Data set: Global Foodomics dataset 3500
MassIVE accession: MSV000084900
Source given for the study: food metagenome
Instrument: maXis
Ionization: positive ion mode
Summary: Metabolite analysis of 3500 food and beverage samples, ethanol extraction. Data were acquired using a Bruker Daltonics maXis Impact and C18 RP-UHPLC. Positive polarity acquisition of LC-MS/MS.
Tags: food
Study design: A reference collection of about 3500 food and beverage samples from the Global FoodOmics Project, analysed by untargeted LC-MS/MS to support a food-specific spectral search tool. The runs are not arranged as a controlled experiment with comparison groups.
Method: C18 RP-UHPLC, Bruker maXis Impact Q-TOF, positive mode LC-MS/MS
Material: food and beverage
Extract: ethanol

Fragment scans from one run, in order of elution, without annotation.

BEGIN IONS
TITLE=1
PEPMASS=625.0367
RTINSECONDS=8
331.951 1
393.968 2
413.974 1
415.970 1
455.986 2
475.993 2
477.988 4
540.005 11
541.008 1
558.015 3
622.028 100
623.032 18
END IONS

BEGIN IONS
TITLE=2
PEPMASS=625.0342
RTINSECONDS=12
331.954 1
393.969 3
413.975 2
415.970 1
455.985 2
475.994 2
477.988 4
540.006 11
541.011 2
558.016 4
622.029 100
623.031 18
END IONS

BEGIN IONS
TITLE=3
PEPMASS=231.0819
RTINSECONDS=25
70.071 26
84.085 3
96.083 9
97.028 2
98.976 6
110.977 3
114.057 7
114.091 6
124.075 6
142.086 100
143.087 7
154.082 2
170.080 5
170.995 2
229.152 97
END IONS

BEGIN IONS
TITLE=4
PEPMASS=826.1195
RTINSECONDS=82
146.060 3
159.091 1
188.069 34
189.072 3
203.051 5
205.095 13
206.099 2
249.059 2
540.006 2
622.029 100
623.034 16
624.034 2
644.010 2
END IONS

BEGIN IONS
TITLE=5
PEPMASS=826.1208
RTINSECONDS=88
135.003 9
146.060 3
188.069 35
189.070 4
203.051 36
204.065 3
205.096 14
540.008 4
622.028 100
623.038 18
644.004 20
645.017 7
END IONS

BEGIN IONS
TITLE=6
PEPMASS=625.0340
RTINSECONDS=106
393.969 2
413.975 2
415.971 1
455.986 2
475.992 2
477.989 4
540.006 11
541.007 2
558.016 4
622.029 100
623.032 17
END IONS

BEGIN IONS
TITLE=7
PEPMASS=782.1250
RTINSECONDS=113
135.001 9
144.080 100
145.082 13
159.062 10
161.108 14
522.864 4
622.028 21
644.012 9
645.008 5
END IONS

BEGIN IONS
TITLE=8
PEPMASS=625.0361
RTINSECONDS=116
331.952 1
393.968 2
413.976 2
415.973 2
455.986 2
475.992 3
477.988 5
540.005 12
541.008 1
558.016 4
622.029 100
623.032 17
END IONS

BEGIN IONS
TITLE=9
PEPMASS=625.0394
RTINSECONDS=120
331.953 1
393.968 2
413.975 2
415.971 2
455.987 2
475.994 2
477.987 4
540.005 12
541.009 1
558.017 4
622.029 100
623.031 17
END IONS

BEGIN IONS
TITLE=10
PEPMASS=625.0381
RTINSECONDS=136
331.951 1
393.970 2
413.976 2
415.972 2
455.987 2
475.992 3
477.989 5
540.006 12
541.007 2
558.017 4
622.029 100
623.031 17
END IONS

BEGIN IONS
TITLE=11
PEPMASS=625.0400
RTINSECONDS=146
331.952 1
393.969 2
413.975 1
415.970 2
455.986 2
475.992 2
477.988 4
540.005 12
541.008 2
558.017 3
622.029 100
623.031 18
END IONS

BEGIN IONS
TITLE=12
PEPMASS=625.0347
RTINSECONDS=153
331.953 1
393.968 2
413.975 2
415.971 2
455.986 2
475.992 2
477.988 4
540.006 12
541.008 2
558.016 3
622.029 100
623.032 18
END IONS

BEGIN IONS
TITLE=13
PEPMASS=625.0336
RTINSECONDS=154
331.952 1
351.958 1
393.969 2
413.975 1
415.971 2
455.987 2
475.992 3
477.988 4
540.005 11
541.008 2
558.015 4
622.029 100
623.032 17
END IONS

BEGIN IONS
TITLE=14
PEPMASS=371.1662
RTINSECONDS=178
120.976 4
229.918 4
355.950 4
371.167 100
END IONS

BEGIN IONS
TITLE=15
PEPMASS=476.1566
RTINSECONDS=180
135.003 7
140.068 100
141.070 6
161.059 22
193.085 19
END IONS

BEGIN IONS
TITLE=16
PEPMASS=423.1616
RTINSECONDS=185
177.054 12
234.990 5
343.162 6
423.161 100
END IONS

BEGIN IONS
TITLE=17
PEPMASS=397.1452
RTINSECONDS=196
115.960 7
120.080 6
131.003 5
184.071 6
185.046 5
219.062 11
234.083 40
235.093 40
288.973 5
397.144 100
END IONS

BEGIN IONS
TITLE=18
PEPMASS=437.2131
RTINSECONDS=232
120.080 4
273.074 2
293.095 2
343.010 2
379.030 2
437.214 100
END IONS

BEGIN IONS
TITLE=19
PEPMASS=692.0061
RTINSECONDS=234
101.073 14
120.082 100
121.084 10
159.092 18
171.058 6
181.057 7
183.110 6
205.097 10
216.097 20
222.120 16
255.106 9
256.150 9
315.156 6
333.150 20
358.176 11
415.195 12
432.214 6
433.225 6
446.250 7
452.737 10
475.913 6
499.234 6
543.252 6
554.755 5
567.274 6
567.705 6
574.296 5
609.813 6
622.035 12
631.291 6
650.324 7
658.336 58
658.837 47
659.339 24
END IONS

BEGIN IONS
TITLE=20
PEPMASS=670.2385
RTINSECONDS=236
145.050 1
158.997 4
161.059 6
185.040 2
203.051 100
204.054 6
219.016 2
283.076 2
375.176 2
376.178 1
397.160 3
415.171 4
425.196 7
426.200 2
427.211 2
449.192 22
450.196 3
467.203 4
471.196 3
493.182 34
494.182 4
495.194 1
511.192 17
512.200 4
525.179 2
543.187 3
545.173 1
569.170 2
587.176 4
599.239 2
611.248 4
622.029 4
623.037 2
629.255 23
630.256 5
655.237 2
END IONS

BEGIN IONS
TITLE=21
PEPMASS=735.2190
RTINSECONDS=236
98.977 13
104.993 4
116.988 4
158.996 23
177.007 6
421.162 4
423.165 4
430.154 6
431.146 4
453.162 5
455.161 4
465.160 5
483.164 7
501.182 8
509.148 9
525.176 29
526.182 11
527.169 6
543.190 50
544.195 19
545.180 8
561.207 6
563.200 4
569.168 59
570.171 23
587.180 100
588.181 32
589.177 8
644.013 15
645.221 14
646.216 4
647.223 5
689.214 18
690.209 6
707.210 14
708.219 6
END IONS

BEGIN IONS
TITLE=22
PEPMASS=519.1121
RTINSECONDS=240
140.069 3
177.053 4
271.018 4
271.057 100
272.062 22
309.004 32
310.006 11
315.020 22
316.025 3
325.117 3
327.015 33
328.021 9
331.005 3
331.038 3
333.032 36
334.038 9
335.033 3
345.027 52
346.026 13
347.037 3
355.014 3
355.171 3
356.045 7
357.007 3
357.047 4
363.036 62
364.040 13
365.044 3
367.040 3
373.020 4
471.062 4
477.075 6
489.070 5
517.218 10
END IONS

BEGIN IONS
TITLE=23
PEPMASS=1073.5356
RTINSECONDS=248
135.001 2
273.109 4
312.151 3
497.239 2
566.261 2
586.337 2
647.160 4
1071.007 2
1071.511 4
1073.537 100
END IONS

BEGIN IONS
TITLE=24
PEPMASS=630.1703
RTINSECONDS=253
71.054 2
85.031 6
129.056 4
153.018 22
158.994 3
174.997 3
177.053 10
179.033 3
185.011 2
201.005 6
219.016 5
303.084 100
304.089 19
305.091 2
325.069 19
326.070 3
331.098 78
332.102 7
337.051 6
341.030 13
342.034 2
359.043 13
377.052 13
395.065 6
401.076 5
419.063 6
476.112 21
477.117 3
483.110 28
484.112 5
485.074 2
487.121 9
488.126 3
503.086 9
504.088 2
521.096 5
END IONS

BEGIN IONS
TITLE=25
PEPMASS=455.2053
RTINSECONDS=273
104.109 25
125.000 12
149.135 4
184.072 100
185.075 8
258.105 7
311.005 4
367.040 4
385.046 6
452.236 10
453.246 7
END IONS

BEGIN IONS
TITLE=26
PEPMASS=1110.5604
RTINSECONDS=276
120.083 1
135.004 2
163.058 1
333.153 1
356.043 1
420.185 1
421.351 3
422.357 1
429.220 1
439.354 4
440.348 1
458.284 1
557.286 2
558.283 1
644.310 1
899.469 1
1088.049 3
1088.535 1
1088.773 1
1089.558 1
1101.557 3
1110.563 100
END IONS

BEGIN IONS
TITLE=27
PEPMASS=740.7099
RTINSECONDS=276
120.082 100
121.083 8
125.070 9
135.001 5
177.104 7
186.084 7
197.127 6
205.094 15
207.110 15
208.109 5
222.122 11
225.121 5
235.104 13
255.106 6
256.142 9
284.136 10
333.153 22
344.189 5
372.187 19
373.191 10
402.179 5
429.212 13
446.242 9
458.280 7
458.753 7
522.788 7
615.821 7
644.301 6
655.839 6
656.342 5
664.353 45
664.854 35
665.359 12
714.876 27
715.377 22
715.881 14
END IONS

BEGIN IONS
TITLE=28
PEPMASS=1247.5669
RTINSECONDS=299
135.001 4
1247.568 100
END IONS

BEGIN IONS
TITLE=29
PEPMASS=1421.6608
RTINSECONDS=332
109.029 26
129.059 5
147.068 5
169.047 100
170.049 9
211.058 10
249.186 6
271.080 20
305.084 5
331.099 58
332.107 6
421.345 10
422.339 4
439.353 20
440.364 7
457.356 22
597.385 7
615.387 4
END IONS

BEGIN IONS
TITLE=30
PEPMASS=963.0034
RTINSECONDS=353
85.032 17
129.055 31
147.064 21
163.147 5
203.177 5
207.173 5
217.193 6
331.094 7
423.360 19
424.364 6
427.120 4
441.370 16
442.375 6
445.133 9
481.086 5
489.121 6
491.239 15
491.740 9
500.243 20
500.746 12
501.253 5
507.132 100
508.136 18
523.102 6
541.106 7
645.292 4
660.284 8
720.432 5
733.312 11
808.450 4
816.946 7
835.422 10
853.426 8
889.468 7
889.980 6
963.008 7
END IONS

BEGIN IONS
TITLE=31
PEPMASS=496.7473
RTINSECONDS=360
85.033 19
119.086 14
121.101 9
129.054 10
133.102 10
147.117 14
170.996 32
175.146 11
176.150 10
177.164 14
182.993 18
183.021 9
185.011 12
189.007 12
189.162 10
201.163 16
203.176 17
217.192 9
231.017 34
244.993 10
249.026 47
256.047 12
305.017 79
306.019 11
323.029 21
377.072 11
395.091 11
412.207 13
412.707 12
423.362 13
451.075 100
452.079 20
476.232 25
476.734 18
485.237 52
485.739 16
END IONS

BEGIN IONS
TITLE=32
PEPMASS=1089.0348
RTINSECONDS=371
85.032 16
101.026 15
127.039 35
129.055 18
145.049 49
147.064 12
189.164 5
203.178 8
217.191 6
331.099 11
365.320 5
405.348 12
423.362 42
424.366 14
441.372 6
445.132 10
481.082 5
482.237 12
489.117 7
491.239 12
491.742 5
507.132 100
508.133 16
541.106 6
599.396 5
651.780 5
702.419 5
817.409 7
835.422 5
871.462 7
944.989 6
963.466 28
964.470 13
965.469 6
981.474 23
982.473 13
END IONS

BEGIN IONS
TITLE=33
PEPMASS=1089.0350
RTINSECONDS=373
85.030 9
127.039 13
129.055 7
135.002 10
145.049 52
191.182 7
203.179 12
331.099 8
405.351 9
415.119 17
423.362 32
424.363 18
427.121 7
445.138 6
489.130 6
491.235 7
507.131 100
508.134 32
963.462 15
964.470 6
982.488 6
END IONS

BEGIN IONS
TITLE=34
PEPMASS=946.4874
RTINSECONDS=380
127.040 2
145.050 2
269.065 2
281.063 2
299.072 3
343.060 5
361.071 37
362.076 4
379.084 1
418.711 1
423.365 2
607.394 2
817.412 1
835.411 1
836.419 2
946.487 100
END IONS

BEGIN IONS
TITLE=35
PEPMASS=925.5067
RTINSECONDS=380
127.039 13
141.018 14
145.049 30
149.133 3
159.028 5
161.132 2
163.059 10
163.148 3
175.147 2
177.038 3
177.163 5
189.163 6
191.177 4
201.164 7
203.178 7
205.158 4
205.193 3
207.172 3
215.177 3
217.193 9
218.197 3
227.176 3
229.193 4
243.208 3
297.255 3
365.318 8
405.350 23
406.353 9
423.361 100
424.363 31
425.367 6
441.372 3
567.404 8
568.405 3
581.382 6
599.392 7
END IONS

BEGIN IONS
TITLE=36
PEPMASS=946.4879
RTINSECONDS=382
161.131 2
187.146 2
269.062 3
270.979 2
299.074 3
343.063 6
361.074 43
362.078 6
379.081 4
423.369 2
946.490 100
END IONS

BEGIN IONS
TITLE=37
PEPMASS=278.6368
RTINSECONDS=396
71.078 6
79.055 4
86.101 21
91.057 6
93.072 3
98.990 3
104.109 44
107.087 3
110.975 3
112.992 38
118.921 13
119.085 3
125.000 31
130.026 5
131.002 19
135.923 4
136.931 40
139.030 5
149.012 4
154.942 15
162.945 34
163.015 3
166.063 10
172.950 6
180.956 32
181.025 3
184.072 100
185.075 5
190.961 4
192.956 15
198.966 24
210.966 23
216.981 6
228.977 5
240.029 3
240.098 8
END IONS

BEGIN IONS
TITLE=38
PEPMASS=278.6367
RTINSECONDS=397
79.058 8
86.100 15
93.071 12
98.987 8
104.109 67
107.089 9
112.992 64
118.920 17
119.087 7
125.001 43
128.985 6
131.003 19
135.922 7
136.932 52
139.031 21
149.011 16
154.940 34
162.946 71
163.014 7
163.955 9
166.063 22
172.952 13
180.957 60
181.023 7
184.070 100
185.075 8
190.965 8
192.955 15
198.967 20
210.092 6
210.969 16
216.977 7
231.961 7
254.995 8
END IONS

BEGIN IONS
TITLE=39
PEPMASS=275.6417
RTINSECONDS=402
65.044 7
91.058 21
106.087 7
115.055 34
117.066 9
118.066 10
130.065 15
131.000 11
132.083 18
142.064 84
143.071 42
144.081 24
146.060 67
160.075 74
161.079 12
169.072 7
170.059 100
171.064 15
172.075 8
233.105 16
234.108 8
249.137 54
250.135 8
259.122 7
273.183 7
END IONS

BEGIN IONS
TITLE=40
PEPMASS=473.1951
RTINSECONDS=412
81.075 6
95.088 14
97.103 2
98.986 4
107.088 4
109.103 5
119.086 2
123.118 4
124.017 4
135.116 5
136.930 5
147.117 2
161.132 3
173.020 3
175.145 3
210.972 2
216.063 2
228.976 3
245.224 4
263.233 6
306.231 2
306.276 24
319.191 3
319.258 2
337.204 5
337.271 100
418.162 2
455.181 5
456.186 2
473.196 10
END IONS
